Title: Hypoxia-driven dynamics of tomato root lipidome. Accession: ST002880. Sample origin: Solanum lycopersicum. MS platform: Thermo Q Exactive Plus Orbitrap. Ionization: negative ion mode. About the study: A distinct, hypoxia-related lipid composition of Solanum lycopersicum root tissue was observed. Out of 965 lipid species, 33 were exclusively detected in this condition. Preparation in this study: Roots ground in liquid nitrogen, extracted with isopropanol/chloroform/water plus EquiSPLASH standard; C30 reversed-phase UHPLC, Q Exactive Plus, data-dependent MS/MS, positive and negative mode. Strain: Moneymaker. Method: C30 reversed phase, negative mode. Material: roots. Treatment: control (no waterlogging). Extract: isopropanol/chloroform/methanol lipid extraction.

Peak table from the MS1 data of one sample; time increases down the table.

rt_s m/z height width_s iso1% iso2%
4 190.921 3.6e5 10 - -
4 187.926 1.8e5 10 - -
10 418.876 1.2e5 20 - -
15 112.998 8.1e4 33 - -
15 443.823 5.3e4 21 - -
20 335.912 1.2e5 43 21 -
24 160.935 2.3e5 43 - -
33 195.810 3.6e5 16 - -
33 199.804 2.0e5 15 - -
36 115.915 1.2e5 31 - -
37 197.807 4.4e5 15 - -
37 170.832 1.5e5 23 - -
37 159.938 7.2e4 42 - -
39 100.925 3.8e5 8 - -
39 168.835 9.9e4 25 - -
39 144.918 9.6e4 24 - -
39 172.829 7.0e4 31 - -
39 193.931 5.9e4 9 - -
39 257.819 5.8e4 36 - -
42 115.916 1.2e5 9 - -
42 116.924 8.8e4 7 - -
43 144.918 7.7e4 8 - -
46 332.827 6.9e4 19 - -
47 146.922 2.9e5 38 - -
47 112.998 7.2e4 7 - -
47 144.867 5.7e4 11 - -
48 144.980 7.9e4 32 - -
48 116.969 5.3e4 17 - -
50 118.926 3.3e5 8 - -
50 261.914 2.4e5 19 - -
51 112.988 4.5e5 14 - -
51 129.962 3.3e5 14 - -
51 134.864 2.9e5 8 - -
51 163.839 2.8e5 13 - -
51 165.836 2.5e5 11 - -
51 112.979 2.4e5 11 - -
51 183.897 2.3e5 17 - -
51 316.859 2.3e5 6 - -
51 198.945 1.3e5 8 - -
53 288.770 5.0e5 8 - -
53 370.823 5.0e5 8 - -
53 324.891 5.0e5 10 - -
53 352.763 5.0e5 8 - -
53 364.096 5.0e5 10 - -
53 330.836 4.9e5 10 - -
53 280.827 4.8e5 8 - -
53 382.849 4.7e5 8 - -
53 132.867 4.5e5 14 - -
53 388.794 4.4e5 8 - -
53 176.889 4.3e5 8 - -
53 364.878 4.3e5 8 - -
53 308.916 4.2e5 8 - -
53 170.854 4.2e5 8 - -
53 360.795 4.2e5 6 - -
53 238.842 4.2e5 8 - -
53 326.760 4.1e5 6 - -
53 340.737 4.1e5 6 - -
53 111.007 3.9e5 14 - -
53 308.781 3.9e5 6 - -
53 240.793 3.8e5 8 - -
53 463.183 3.7e5 11 - -
53 184.831 3.6e5 8 - -
53 336.789 3.4e5 6 - -
53 290.856 3.3e5 6 - -
53 374.907 3.3e5 8 - -
53 350.766 3.2e5 6 - -
53 215.032 3.2e5 6 - -
53 354.850 3.2e5 6 - -
53 312.775 3.1e5 6 - -
53 178.886 3.1e5 8 - -
53 418.664 3.1e5 6 - -
53 356.847 3.1e5 6 - -
53 358.130 3.0e5 13 - -
53 182.834 3.0e5 8 - -
53 244.787 3.0e5 8 - -
53 438.811 2.9e5 6 - -
53 386.797 2.9e5 6 - -
53 346.818 2.8e5 6 - -
53 456.782 2.8e5 6 - -
53 446.753 2.8e5 6 - -
53 127.037 2.7e5 13 - -
53 346.728 2.7e5 6 - -
53 366.875 2.7e5 6 - -
53 448.840 2.7e5 6 - -
53 398.823 2.7e5 8 - -
53 121.943 2.6e5 6 - -
53 232.897 2.5e5 6 - -
53 304.744 2.5e5 6 - -
53 380.763 2.5e5 6 - -
53 428.782 2.5e5 6 - -
53 322.804 2.4e5 6 - -
53 400.910 2.4e5 8 - -
53 464.813 2.3e5 6 - -
53 250.057 2.3e5 11 - -
53 454.785 2.1e5 6 - -
53 374.125 2.1e5 10 - -
53 450.837 2.1e5 6 - -
53 115.002 1.9e5 12 - -
53 438.721 1.6e5 6 - -
53 384.936 1.5e5 6 - -
53 213.963 1.5e5 6 - -
53 474.842 1.4e5 6 - -
53 447.151 1.3e5 10 - -
53 179.055 1.1e5 9 - -
55 372.820 5.0e5 8 - -
55 298.752 4.9e5 8 - -
55 385.114 4.7e5 10 - -
55 306.830 4.6e5 8 - -
55 348.101 4.6e5 10 - -
55 262.848 4.5e5 10 - -
55 391.081 4.5e5 8 - -
55 252.819 4.3e5 8 - -
55 435.188 4.0e5 13 - -
55 348.054 4.0e5 8 - -
55 459.164 3.8e5 10 - -
55 396.826 3.8e5 8 - -
55 250.822 3.8e5 8 - -
55 483.108 3.3e5 8 - -
55 129.975 3.2e5 10 - -
55 378.766 3.1e5 8 - -
55 453.154 3.1e5 10 - -
55 406.855 3.1e5 8 - -
55 340.864 3.1e5 8 - -
55 188.915 2.9e5 10 - -
55 358.083 2.8e5 8 - -
55 376.768 2.7e5 6 - -
55 458.868 2.7e5 6 - -
55 172.024 2.7e5 11 - -
55 344.821 2.5e5 6 - -
55 495.200 2.3e5 10 - -
55 426.695 2.3e5 6 - -
55 437.204 2.2e5 9 - -
55 145.013 2.2e5 10 - -
55 392.878 2.1e5 8 - -
55 350.098 1.9e5 6 - -
55 228.993 1.8e5 8 - -
55 416.884 1.8e5 6 - -
55 202.892 1.8e5 6 - -
55 351.130 1.7e5 6 - -
55 130.963 1.5e5 8 - -
55 408.852 1.5e5 8 - -
55 225.061 1.3e5 8 - -
56 226.996 4.6e5 13 - -
56 469.194 3.9e5 14 - -
56 379.162 3.9e5 11 - -
56 272.877 3.5e5 10 - -
56 421.091 3.3e5 8 - -
56 112.988 2.8e5 19 - -
56 299.091 2.4e5 6 - -
56 411.143 2.4e5 6 - -
56 555.164 2.0e5 8 - -
56 112.990 2.0e5 8 - -
56 248.093 1.8e5 6 - -
56 405.141 1.8e5 8 - -
56 377.146 1.4e5 10 - -
58 112.945 4.9e5 14 - -
58 465.199 4.2e5 13 - -
58 131.034 4.2e5 33 - -
58 348.896 3.9e5 11 - -
58 425.159 3.8e5 11 - -
58 369.132 3.8e5 10 - -
58 455.170 3.7e5 10 - -
58 365.137 3.5e5 11 - -
58 189.076 3.2e5 13 - -
58 212.920 3.2e5 11 - -
58 469.221 3.1e5 6 - -
58 467.205 2.8e5 10 - -
58 483.200 2.7e5 10 - -
58 309.119 2.5e5 9 - -
58 505.230 2.5e5 11 - -
58 321.146 2.5e5 13 - -
58 479.250 2.4e5 13 - -
58 297.111 2.2e5 10 - -
58 165.018 2.1e5 16 - -
58 213.015 2.0e5 8 - -
58 187.060 2.0e5 17 - -
58 441.172 1.9e5 9 - -
58 391.162 1.8e5 9 - -
58 449.167 1.6e5 8 - -
58 101.023 1.5e5 22 - -
59 289.130 4.9e5 9 - -
59 293.080 4.9e5 8 - -
59 279.101 4.5e5 9 - -
59 333.111 4.2e5 9 - -
59 335.127 4.1e5 8 - -
59 431.229 4.0e5 8 - -
59 214.144 4.0e5 9 - -
59 213.077 3.9e5 8 - -
59 301.072 3.7e5 11 - -
59 303.109 3.7e5 9 - -
59 295.096 3.6e5 8 - -
59 271.119 3.6e5 8 - -
59 231.087 3.5e5 11 - -
59 161.081 3.5e5 9 - -
59 417.214 3.4e5 9 - -
59 351.122 3.3e5 9 - -
59 253.108 3.3e5 8 - -
59 278.088 3.3e5 11 - -
59 245.103 3.2e5 8 - -
59 179.034 3.2e5 13 - -
